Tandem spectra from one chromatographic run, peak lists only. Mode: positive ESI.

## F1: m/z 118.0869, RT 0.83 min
mass/charge:
101.060; 118.086
RelativeIntensity:
89; 999

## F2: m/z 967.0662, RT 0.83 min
mass/charge:
232.970; 422.950; 453.950; 454.947; 458.854; 559.881; 565.980; 566.818; 592.625; 624.206; 632.833; 677.968; 688.538; 763.043; 775.681; 783.769; 788.719; 789.993; 790.988; 814.173; 816.876; 820.784; 832.455; 854.109; 922.014; 922.136; 922.470; 923.024
RelativeIntensity:
82; 73; 100; 130; 78; 80; 73; 87; 105; 135; 82; 94; 96; 89; 119; 84; 78; 214; 96; 82; 100; 91; 91; 84; 999; 150; 82; 132

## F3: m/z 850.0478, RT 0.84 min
mass/charge:
221.943; 236.959; 243.950; 267.006; 299.926; 356.900; 381.935; 389.952; 405.477; 411.937; 451.948; 475.244; 497.124; 541.960; 545.789; 559.853; 618.117; 685.115; 688.089; 710.918; 718.800; 779.806; 807.996; 808.160; 809.012; 809.055; 809.998; 850.047
RelativeIntensity:
333; 202; 385; 418; 274; 268; 189; 209; 189; 320; 255; 261; 372; 313; 268; 398; 209; 327; 261; 189; 242; 307; 999; 372; 320; 372; 261; 516

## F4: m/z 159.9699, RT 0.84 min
mass/charge:
97.065; 97.969; 98.972; 113.964; 131.976; 141.091; 159.972
RelativeIntensity:
405; 933; 595; 726; 471; 471; 999

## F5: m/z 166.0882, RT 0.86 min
mass/charge:
100.952; 102.967; 120.081; 148.975; 149.092; 159.142
RelativeIntensity:
359; 367; 999; 299; 341; 692

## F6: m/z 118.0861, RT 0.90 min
mass/charge:
117.913; 117.963; 118.019; 118.064; 118.087
RelativeIntensity:
45; 138; 43; 133; 999

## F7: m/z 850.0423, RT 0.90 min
mass/charge:
230.923; 254.970; 280.211; 298.916; 299.924; 357.944; 452.937; 469.967; 485.907; 523.951; 537.733; 543.951; 546.137; 595.963; 620.842; 655.979; 657.661; 675.994; 713.921; 744.763; 780.622; 808.001; 808.060; 808.120; 809.004; 809.995; 847.949; 850.044
RelativeIntensity:
190; 168; 230; 164; 225; 256; 217; 172; 195; 168; 225; 283; 279; 168; 265; 265; 172; 203; 274; 168; 172; 999; 464; 186; 181; 234; 195; 521

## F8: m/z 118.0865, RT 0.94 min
mass/charge:
102.055; 118.086
RelativeIntensity:
113; 999

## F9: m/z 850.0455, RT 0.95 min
mass/charge:
229.948; 297.917; 317.945; 319.933; 320.929; 350.964; 359.941; 380.793; 404.937; 431.965; 453.944; 460.986; 476.753; 492.256; 543.947; 640.014; 654.469; 675.980; 737.052; 772.407; 807.527; 808.002; 809.002; 809.104; 809.973; 810.018; 813.816; 850.051
RelativeIntensity:
225; 189; 198; 230; 261; 216; 243; 243; 171; 189; 180; 185; 239; 283; 185; 211; 175; 239; 166; 239; 185; 999; 288; 220; 171; 198; 203; 612

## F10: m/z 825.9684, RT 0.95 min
mass/charge:
146.119; 228.891; 228.912; 243.894; 247.884; 248.912; 256.968; 263.907; 266.886; 357.896; 376.908; 393.829; 405.913; 449.925; 465.946; 472.911; 581.911; 581.949; 583.936; 660.949; 675.931; 678.958; 689.994; 693.947; 696.962; 705.411; 822.009; 825.971
RelativeIntensity:
305; 429; 277; 175; 248; 305; 215; 164; 361; 293; 282; 181; 288; 169; 220; 333; 282; 271; 220; 198; 231; 181; 192; 209; 175; 406; 169; 999

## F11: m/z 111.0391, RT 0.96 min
mass/charge:
99.020; 100.033
RelativeIntensity:
999; 953

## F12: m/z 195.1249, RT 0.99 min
mass/charge:
122.070; 125.116; 146.961; 151.113; 176.981; 179.093; 195.122
RelativeIntensity:
87; 488; 488; 268; 464; 488; 999

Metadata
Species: Homo sapiens
MS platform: maXis
Sample: method: C18 positive ESI, maXis Q-TOF; material: skin swab, Foot; clinical group: healthy; time: week 1.5; treatment: no beauty products
Data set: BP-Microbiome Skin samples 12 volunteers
